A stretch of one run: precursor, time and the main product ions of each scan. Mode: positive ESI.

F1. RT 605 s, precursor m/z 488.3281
(160.0517 868), (220.9359 729), (246.8355 833), (284.8142 833), (306.8881 868), (322.0962 746), (336.2472 764), (357.1841 1042), (373.2258 781), (380.2848 920), (420.8067 851), (447.4143 1128), (466.7275 972), (478.3528 816), (485.2852 851), (485.3632 851), (486.3852 954), (488.3322 9999)

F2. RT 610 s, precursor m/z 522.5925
(111.1126 249), (131.0862 259), (157.1767 290), (252.8718 300), (270.3131 259), (320.8699 409), (321.8714 280), (360.7176 274), (388.8502 254), (441.1327 316), (479.3049 311), (488.3257 290), (489.8174 269), (519.3216 259), (519.8252 274), (520.5815 507), (520.8104 249), (522.5958 9999)

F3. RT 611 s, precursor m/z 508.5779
(226.9523 1578), (243.9361 692), (256.2626 837), (256.3090 741), (257.2594 821), (270.3182 644), (284.2999 1352), (306.8961 741), (351.2358 644), (379.8077 901), (443.1642 676), (444.2962 821), (448.8977 692), (459.1906 805), (464.3186 676), (466.8826 660), (506.3992 644), (508.5804 9999)

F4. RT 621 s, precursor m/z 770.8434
(158.9624 1318), (183.2141 843), (226.9510 9999), (227.9559 1125), (272.1996 984), (294.9426 826), (362.9262 1846), (364.8951 931), (384.2227 1037), (466.5296 861), (494.8914 809), (557.8006 879), (566.8891 826), (634.8743 1546), (702.8859 897), (703.8804 843), (706.6183 791), (739.0279 826)

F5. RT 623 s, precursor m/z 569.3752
(150.1628 690), (158.9643 1160), (184.8885 749), (203.0712 793), (226.9523 4611), (227.9603 1293), (228.9601 778), (294.9412 1556), (295.9387 705), (362.9268 5112), (364.8653 734), (430.9136 2496), (456.7973 881), (457.2535 969), (531.5276 734), (539.2445 866), (566.5722 778), (569.3792 9999)

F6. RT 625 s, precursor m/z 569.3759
(158.9660 694), (215.0007 892), (226.9528 3769), (294.9384 2082), (299.0868 727), (312.3204 760), (362.9271 2595), (363.9290 1256), (430.9168 1769), (437.2143 777), (460.2581 744), (498.9032 694), (520.8338 1008), (533.8230 1207), (553.3539 810), (567.3630 1223), (567.5906 793), (569.3795 9999)

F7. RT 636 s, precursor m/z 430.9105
(145.0985 536), (146.1192 509), (158.9651 1017), (173.0959 490), (175.1097 527), (187.1547 472), (199.1465 500), (226.9508 9999), (227.9519 823), (253.1887 509), (303.2584 481), (306.6820 472), (320.8646 592), (322.9501 601), (370.3249 481), (428.7312 601), (429.3209 999), (429.3704 7074)

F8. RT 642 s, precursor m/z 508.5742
(135.0765 602), (176.0360 529), (226.9528 725), (243.2955 529), (243.9481 664), (284.2979 1070), (284.3361 898), (303.2203 504), (306.8913 1229), (341.1185 615), (346.8030 664), (391.1982 664), (398.9720 689), (414.7853 516), (441.2870 1217), (471.1232 615), (491.5493 602), (508.5735 9999)

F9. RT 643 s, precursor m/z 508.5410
(126.8994 568), (184.8903 595), (217.1822 798), (226.9580 1177), (256.2615 1191), (256.3044 947), (284.2951 906), (285.2956 663), (308.8882 568), (362.9348 568), (371.1558 690), (374.8730 1055), (439.2870 1082), (441.2940 649), (460.9648 690), (505.3363 825), (506.5723 541), (508.5442 9999)

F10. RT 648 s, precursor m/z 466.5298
(106.9502 571), (160.9625 437), (226.9514 515), (227.9555 549), (242.2823 594), (265.9581 437), (284.8083 414), (310.3400 493), (352.8088 414), (388.6530 414), (392.2673 504), (405.8448 482), (409.3366 594), (435.2359 537), (443.3580 403), (456.8362 482), (464.3240 470), (466.5356 9999)

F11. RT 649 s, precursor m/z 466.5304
(226.9497 481), (240.2697 709), (242.2840 454), (352.8010 561), (381.3225 468), (464.3100 428), (464.5337 588), (464.7911 535), (466.5352 9999)

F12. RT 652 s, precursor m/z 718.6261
(226.9536 1084), (345.2715 379), (362.9278 698), (403.8143 319), (418.7892 359), (430.9137 645), (441.2854 352), (446.7169 332), (446.8052 392), (536.8258 339), (582.7946 465), (583.8670 346), (583.9012 425), (675.1442 339), (714.4750 372), (716.6088 352), (716.8015 492), (718.6329 9999)

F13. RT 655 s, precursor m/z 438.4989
(134.1001 2235), (164.9256 2883), (168.0200 2763), (293.2944 3059), (346.7853 2763), (367.2719 2118), (371.1573 4353), (376.7926 2705), (377.7898 2646), (379.7809 3117), (387.8210 3293), (389.1744 2763), (435.2602 2235), (436.2906 2176), (438.5045 9999)

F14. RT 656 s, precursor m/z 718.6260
(158.9608 753), (187.0819 480), (200.9525 406), (282.3280 406), (301.1662 422), (378.8936 422), (379.9171 464), (447.9155 431), (456.8275 654), (489.4088 472), (498.9080 389), (510.8531 431), (515.8839 621), (583.8832 406), (602.8246 679), (648.6262 447), (650.8128 431), (718.6329 9999)

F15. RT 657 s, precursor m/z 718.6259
(158.9666 422), (159.9661 366), (215.1521 494), (226.9486 740), (244.9223 637), (347.2520 382), (362.9277 844), (363.9199 422), (424.2761 557), (446.9345 438), (447.9006 748), (456.8399 446), (515.9070 390), (579.8632 446), (634.8818 430), (716.8027 510), (716.9252 414), (718.6312 9999)

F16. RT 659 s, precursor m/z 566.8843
(158.9625 4406), (160.9644 1017), (226.9504 9999), (227.9504 1186), (228.9504 885), (267.1789 2768), (294.9393 2411), (329.2435 961), (362.9269 7870), (398.2408 979), (430.9121 6684), (431.0010 904), (522.5912 1017), (523.0149 904), (532.8746 1431), (564.3150 998), (564.5988 1017), (564.6484 1394)

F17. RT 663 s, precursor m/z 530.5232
(90.9743 517), (158.9653 579), (226.9492 4272), (237.1595 751), (242.9228 714), (244.8593 566), (294.9428 813), (329.2536 529), (330.9786 591), (395.1598 480), (417.2404 739), (431.2935 493), (469.8185 566), (487.4354 554), (493.3326 505), (497.3371 529), (527.3161 542), (530.5235 9999)

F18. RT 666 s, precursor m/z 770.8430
(158.9630 2863), (226.9515 9999), (227.9580 814), (230.9308 746), (277.1778 779), (362.9260 2220), (363.9268 831), (371.9786 763), (430.9144 2949), (498.9069 2440), (560.0408 814), (566.8864 2695), (602.4477 881), (634.8773 1136), (635.8890 881), (688.8080 763), (702.8640 1152), (767.6533 932)

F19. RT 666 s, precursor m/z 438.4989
(153.0004 4221), (184.8939 3186), (185.8939 3776), (226.9496 5258), (253.8774 3186), (315.1552 2666), (346.7668 3630), (360.3211 3110), (371.1690 3554), (372.1624 6220), (378.7886 4665), (392.4284 3110), (398.9849 4814), (436.0703 2964), (438.4990 9999)

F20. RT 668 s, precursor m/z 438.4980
(158.9674 5248), (185.8885 5623), (194.0409 7249), (241.2485 5749), (253.8868 6372), (286.3146 6625), (315.1546 9999), (327.7328 5623), (369.2007 5749), (371.1613 5000), (372.1743 6124)

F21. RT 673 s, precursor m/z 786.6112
(158.9641 1749), (226.9512 3498), (242.9249 1337), (289.7357 858), (301.1893 891), (312.0276 842), (430.9091 1072), (441.2938 842), (447.8999 1286), (498.9116 1319), (515.8898 2210), (566.8900 973), (718.6277 9999), (719.6328 5610), (720.6379 1683), (721.6359 940), (740.6018 1319), (784.5349 908)

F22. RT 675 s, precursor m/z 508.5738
(102.0929 465), (158.9581 527), (226.9513 527), (256.2589 1582), (257.2718 424), (270.3178 579), (284.2956 1023), (288.3382 413), (437.4919 403), (441.2968 1241), (451.7945 538), (489.8298 600), (502.8037 651), (505.3777 476), (505.5228 713), (506.5488 662), (506.5758 620), (508.5789 9999)

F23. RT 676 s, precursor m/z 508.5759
(158.9760 724), (226.9507 619), (240.2740 646), (254.2421 712), (256.3005 646), (270.3216 659), (283.3150 606), (284.3059 909), (340.3734 698), (354.3726 606), (372.9041 764), (438.0717 632), (439.1513 659), (441.2950 1357), (442.8126 738), (464.5142 724), (471.7984 606), (508.5783 9999)

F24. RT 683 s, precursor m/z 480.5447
(174.1268 656), (230.2505 912), (270.3116 768), (280.2943 672), (315.1614 800), (340.3621 704), (347.8680 768), (411.2061 688), (436.5063 848), (441.2990 6093), (442.2989 1056), (443.3108 720), (447.0945 768), (477.3914 752), (477.4867 672), (478.2833 752), (478.5298 752), (480.5501 9999)

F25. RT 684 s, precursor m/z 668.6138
(158.9635 2954), (226.9512 9999), (244.1723 1135), (283.2623 1456), (294.9350 1092), (309.2742 964), (311.2962 1927), (312.3008 2827), (362.9252 3020), (364.9446 985), (430.9117 4582), (498.8901 1178), (538.5830 1028), (541.9509 964), (612.9763 985), (624.7753 985), (664.9623 1328), (666.6006 1113)

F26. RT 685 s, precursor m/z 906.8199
(158.9641 1365), (226.9512 9999), (228.9358 806), (294.9485 1875), (329.2478 822), (362.9286 1578), (386.1999 789), (408.3620 839), (430.9158 1859), (494.5607 1200), (498.8969 2385), (500.9009 789), (566.8870 1578), (634.8746 3371), (702.8594 1595), (770.8513 3208), (772.8530 1086), (839.3254 855)

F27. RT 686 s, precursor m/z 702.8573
(90.9782 838), (119.0847 796), (158.9646 4587), (164.9789 632), (226.9524 7582), (281.0876 659), (289.1431 673), (293.1812 893), (338.9347 604), (362.9240 3420), (430.9144 9999), (488.7776 632), (495.5465 659), (498.9016 1071), (529.3976 646), (566.8873 1456), (634.8860 975), (684.1860 646)

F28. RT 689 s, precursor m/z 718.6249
(158.9647 1179), (163.1181 1263), (226.9512 9999), (228.9536 969), (243.9448 1031), (256.9015 969), (305.1646 1473), (308.9102 1011), (362.9178 1452), (379.9143 1011), (430.9159 1958), (442.8697 1894), (446.8795 1053), (447.8999 1874), (498.8889 1011), (582.8000 1074), (667.0886 1179), (718.6343 7260)

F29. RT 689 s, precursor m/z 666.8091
(129.0432 888), (135.0558 868), (158.9644 2588), (226.9495 9999), (283.3247 1487), (284.2635 1448), (296.3286 850), (311.2939 2336), (330.2630 984), (362.9272 2278), (384.3788 926), (430.9164 2413), (460.1718 926), (510.5654 1062), (533.0404 1120), (566.8831 850), (664.4568 1351), (664.5566 850)

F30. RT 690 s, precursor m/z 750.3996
(158.9634 737), (282.3134 723), (330.8812 737), (362.9283 1015), (431.1121 820), (494.5683 779), (515.9015 1001), (570.8723 862), (693.3494 1029), (694.3463 820), (709.3782 9999), (710.3764 7231), (711.3773 5771), (712.3869 2893), (713.3843 834), (746.8406 1849), (747.8456 3296), (750.4031 1640)

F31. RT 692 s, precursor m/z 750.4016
(226.9525 4589), (280.9778 1055), (414.7776 996), (430.9120 1406), (456.8348 1016), (462.8913 1211), (583.8817 996), (619.5376 1035), (693.3489 1601), (694.3342 1211), (709.3812 9999), (710.3842 7460), (711.3809 4746), (712.3814 2031), (713.3863 1035), (746.8394 2324), (747.8481 3359), (748.8386 1933)

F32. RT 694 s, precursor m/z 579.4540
(149.0697 1142), (158.9643 1853), (226.9514 1034), (252.8933 1272), (254.2843 1164), (282.3142 1034), (336.8029 1034), (374.8865 1207), (378.9027 1767), (441.2955 1229), (456.8400 1250), (492.5554 1164), (493.5585 1379), (506.5791 1142), (534.3245 1164), (576.4077 1401), (576.8840 1357), (579.4612 9999)

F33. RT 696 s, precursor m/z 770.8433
(90.9745 947), (158.9634 3864), (159.9662 927), (161.1338 1084), (174.9420 1006), (226.9501 9999), (259.9191 1105), (270.3116 927), (362.9236 5288), (430.9139 6450), (498.9029 5009), (499.8975 1223), (500.9630 986), (507.8289 966), (566.8887 2386), (603.4882 1006), (634.8809 3156), (702.8693 1065)

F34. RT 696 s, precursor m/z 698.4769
(88.0520 1153), (128.9506 1027), (158.9637 2514), (164.1034 1069), (200.9493 1048), (226.9516 9999), (227.9597 1132), (311.2897 1614), (362.9242 1593), (396.3728 1069), (430.9156 5156), (456.8478 1027), (536.6172 1132), (566.8876 5410), (599.4708 1090), (617.3552 1216), (696.6385 1844), (698.4836 4780)

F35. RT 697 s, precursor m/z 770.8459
(158.9639 4892), (226.9517 9999), (242.9265 771), (286.3174 1051), (294.9431 788), (297.0071 936), (306.7623 887), (311.2968 756), (320.8576 756), (362.9271 1987), (430.9116 2610), (434.9852 804), (498.8996 4121), (499.8942 1280), (556.3481 969), (566.8856 3679), (634.8690 1756), (702.8557 1182)

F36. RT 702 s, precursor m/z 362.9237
(148.9747 732), (158.8454 732), (158.9640 5571), (158.9909 938), (179.0675 807), (226.9509 9999), (227.9519 1594), (250.8827 713), (285.1401 975), (294.9461 751), (297.1241 1032), (337.7526 1032), (345.2854 1050), (360.1770 807), (360.2429 938), (361.0009 676), (361.2354 1295)

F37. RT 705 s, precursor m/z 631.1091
(158.9639 2417), (226.9509 9999), (294.9399 915), (362.9271 5917), (404.9268 970), (428.9554 1044), (430.9141 3479), (444.4103 1245), (462.8624 842), (498.8950 2106), (526.8380 897), (556.8618 842), (566.8954 1373), (612.4554 824), (628.5355 842), (628.8910 1099), (629.6072 879), (631.1125 1538)

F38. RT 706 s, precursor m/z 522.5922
(158.9630 379), (184.8897 493), (216.9216 298), (227.9545 229), (240.2688 247), (252.8691 241), (254.2908 264), (270.3153 929), (282.2766 310), (318.8604 241), (320.8616 321), (380.9869 235), (385.3231 258), (388.8427 275), (388.8788 241), (397.4187 235), (520.5839 1130), (522.5956 9999)

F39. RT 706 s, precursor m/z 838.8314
(158.9661 1278), (226.9512 9999), (228.9623 1175), (290.9768 1175), (294.9463 784), (362.9285 1482), (363.9484 784), (430.9197 2964), (456.8383 818), (472.2381 835), (516.4578 886), (530.8453 868), (566.8879 3254), (634.8759 1107), (702.8618 2912), (703.8593 749), (771.8807 784), (835.5157 801)

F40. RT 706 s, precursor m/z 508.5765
(133.0622 431), (226.9519 782), (254.2910 582), (256.2605 1174), (256.2991 421), (270.3072 461), (284.2966 501), (294.3135 411), (353.1325 461), (371.1563 461), (441.2979 1424), (478.5392 431), (505.2878 702), (505.5416 542), (505.8293 632), (506.5218 491), (506.5621 862), (508.5797 9999)

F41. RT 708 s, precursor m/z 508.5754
(46.9313 627), (208.1066 499), (226.9544 499), (256.2627 602), (256.3027 563), (281.0865 538), (285.2932 550), (286.2993 768), (296.3374 615), (362.6914 627), (441.2904 679), (445.8053 550), (452.8340 679), (453.7705 679), (468.9724 563), (506.2709 550), (506.5587 550), (508.5775 9999)

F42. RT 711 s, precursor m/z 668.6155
(158.9643 1782), (226.9486 9999), (226.9819 1391), (254.2858 1130), (283.2591 2651), (294.9524 1130), (296.9417 1000), (309.2806 1087), (311.2914 2500), (362.9246 3217), (430.9145 2978), (498.8956 1782), (542.2974 1022), (566.8839 1065), (665.4247 2588), (666.4638 1609), (666.5427 1044), (666.7087 1870)

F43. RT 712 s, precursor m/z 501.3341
(158.9648 964), (184.8919 614), (226.9504 9999), (227.9571 1123), (228.9610 572), (294.9290 731), (320.8598 477), (362.9261 1610), (363.9207 477), (364.9357 508), (388.8441 540), (430.9146 561), (444.3155 466), (498.3139 519), (499.2385 445), (499.3233 625), (499.3605 710), (501.3345 2287)

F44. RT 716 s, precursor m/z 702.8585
(158.9649 4506), (226.9525 9999), (235.1333 1003), (292.0179 712), (362.9278 1759), (391.2867 1003), (430.8502 1003), (430.9121 7704), (431.9142 2340), (432.9142 727), (463.1501 756), (498.9010 2121), (566.8867 2529), (567.8884 988), (569.3860 770), (591.3848 1380), (592.3792 770), (702.8592 1003)

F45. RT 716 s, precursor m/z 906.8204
(158.9613 895), (191.0311 831), (226.9507 9999), (227.9519 1054), (294.9362 1422), (362.9277 1965), (430.9121 2364), (456.8536 878), (498.9015 1885), (566.8812 2013), (584.9184 862), (634.8723 2795), (636.8719 878), (702.8704 1709), (703.8582 1373), (770.8505 2746), (838.8396 2651), (906.8258 878)

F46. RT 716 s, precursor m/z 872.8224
(226.9520 9999), (227.9557 1808), (362.9275 3982), (430.9202 1258), (501.3924 1099), (510.3230 1236), (524.8579 1099), (533.2574 1167), (566.8928 2883), (568.9465 1167), (569.4071 1144), (593.2770 3088), (594.2821 1327), (599.8384 1121), (657.1148 1121), (702.8685 1716), (829.8231 1190), (869.6561 1693)

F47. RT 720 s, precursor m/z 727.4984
(226.9535 2956), (294.9365 865), (307.1475 755), (320.8630 1462), (352.9177 755), (472.9117 802), (498.8947 865), (556.8629 786), (569.7732 849), (577.3522 849), (592.8008 1462), (643.3915 912), (685.4373 9999), (686.4423 4638), (687.4478 2925), (698.5089 786), (725.5108 896), (727.5074 5580)

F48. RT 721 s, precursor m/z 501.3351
(157.2047 742), (158.9634 2905), (160.9678 665), (184.8883 633), (226.9527 9999), (227.9548 2457), (294.9394 1731), (301.1944 618), (306.2935 696), (321.8726 603), (362.9276 2551), (386.8820 943), (387.1718 618), (388.8537 633), (431.9181 665), (437.2195 680), (499.3568 665), (501.3343 1515)

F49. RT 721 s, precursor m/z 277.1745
(123.0421 535), (169.9660 601), (179.9657 788), (212.0432 588), (224.0092 709), (236.0528 601), (238.0446 641), (254.0648 575), (256.0590 535), (275.1286 628), (275.2003 628), (277.1779 9999)

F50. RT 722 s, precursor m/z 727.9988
(158.9588 1049), (175.2111 905), (218.9210 864), (320.8626 1214), (362.9106 987), (367.1734 1070), (394.3579 885), (401.9130 1131), (421.8807 967), (498.9261 1131), (561.9464 926), (592.4708 1152), (592.8167 1070), (659.8417 1091), (685.4346 9999), (686.4435 4382), (687.4492 2037), (725.8174 967)

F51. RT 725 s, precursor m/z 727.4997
(154.0675 714), (158.9602 748), (159.1183 714), (177.9367 764), (226.9519 1877), (320.8724 731), (430.9059 731), (524.8165 1080), (613.1268 997), (685.4289 9999), (685.5759 731), (686.4335 3008), (687.4281 1910), (703.9731 764), (709.6509 864), (724.9923 748), (725.4372 698), (727.5018 1445)

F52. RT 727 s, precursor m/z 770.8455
(158.9639 2223), (226.9521 9999), (227.9627 530), (263.1262 501), (298.9674 482), (360.9510 482), (362.9261 2885), (365.3155 520), (366.8845 492), (430.9188 3889), (498.9022 3481), (499.9087 1448), (566.8930 3471), (567.8913 539), (634.8768 1902), (702.8604 729), (767.6309 520), (770.8507 804)

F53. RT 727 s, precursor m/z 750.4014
(226.9538 803), (401.2199 271), (583.8801 298), (653.3306 280), (654.3126 363), (654.3535 363), (693.3583 546), (694.3514 344), (695.3500 615), (697.3531 321), (709.3828 9999), (710.3853 3925), (711.3875 5571), (712.3862 1910), (713.3887 523), (746.8516 377), (747.8553 418), (750.4111 666)

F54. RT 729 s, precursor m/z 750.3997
(226.9532 518), (333.0630 251), (441.2964 214), (447.9122 217), (521.2262 278), (693.3459 719), (694.3668 224), (695.3566 203), (696.3652 230), (709.3839 9999), (709.5200 222), (710.3866 4970), (711.3834 5585), (712.3875 2673), (713.3923 454), (746.8368 302), (747.8449 243)

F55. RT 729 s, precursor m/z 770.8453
(117.0932 660), (158.9650 2863), (226.9509 9999), (297.1976 660), (360.9482 699), (362.9257 2534), (409.2610 633), (430.9188 2915), (473.0709 1293), (498.8995 2190), (499.9083 752), (500.9010 1214), (506.8719 857), (566.8914 1767), (567.8972 633), (603.3976 738), (634.8802 1477), (702.8640 1319)

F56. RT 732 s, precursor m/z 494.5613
(158.9601 292), (188.9070 160), (226.9521 1203), (240.2722 142), (242.2864 178), (243.9420 150), (250.9834 164), (260.7795 192), (268.2994 182), (270.3183 484), (282.3238 189), (348.9675 171), (362.9273 335), (430.9096 274), (450.0324 164), (457.3410 196), (492.3118 142), (494.5662 9999)

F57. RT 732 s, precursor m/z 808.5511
(91.1150 456), (121.0452 399), (143.1179 407), (146.1175 9999), (147.1204 1326), (149.1059 765), (158.9619 797), (197.9639 415), (208.9037 399), (225.0791 423), (226.9531 1953), (242.9235 504), (294.9391 382), (301.1860 472), (362.9409 504), (402.9816 561), (710.4250 431), (808.5518 391)

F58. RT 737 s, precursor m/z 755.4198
(226.9577 553), (655.3081 341), (685.4348 4248), (686.4377 2004), (687.4498 908), (688.4388 497), (694.3539 435), (695.3432 1127), (696.3484 630), (709.3831 765), (710.3793 5283), (711.3778 9999), (712.3823 5541), (713.3853 2491), (714.3755 431), (751.4053 431), (752.4103 1037), (753.4099 877)

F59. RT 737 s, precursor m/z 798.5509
(135.0957 627), (136.1121 9999), (136.1358 627), (137.1089 3432), (138.1157 715), (158.9649 715), (200.9507 660), (226.9556 2573), (252.8769 660), (362.9312 748), (430.9129 1265), (431.9193 638), (498.9060 1330), (577.3809 649), (661.8020 616), (685.4415 682), (686.4398 781), (770.8369 814)

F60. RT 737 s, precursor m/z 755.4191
(227.9598 230), (456.8538 238), (489.1837 249), (655.3339 351), (685.4380 3103), (686.4401 2102), (687.4423 362), (694.3463 362), (695.3495 944), (696.3550 358), (710.3900 3276), (711.3826 9999), (712.3870 7612), (713.3876 1985), (714.4036 344), (751.4107 399), (752.4052 1078), (753.4254 585)

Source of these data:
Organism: Cyanobacteria
MS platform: maXis
Preparation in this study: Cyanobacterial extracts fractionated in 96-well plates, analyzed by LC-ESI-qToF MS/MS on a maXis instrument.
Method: LC-ESI-qToF MS/MS, maXis
Dataset: Cyanobacteria
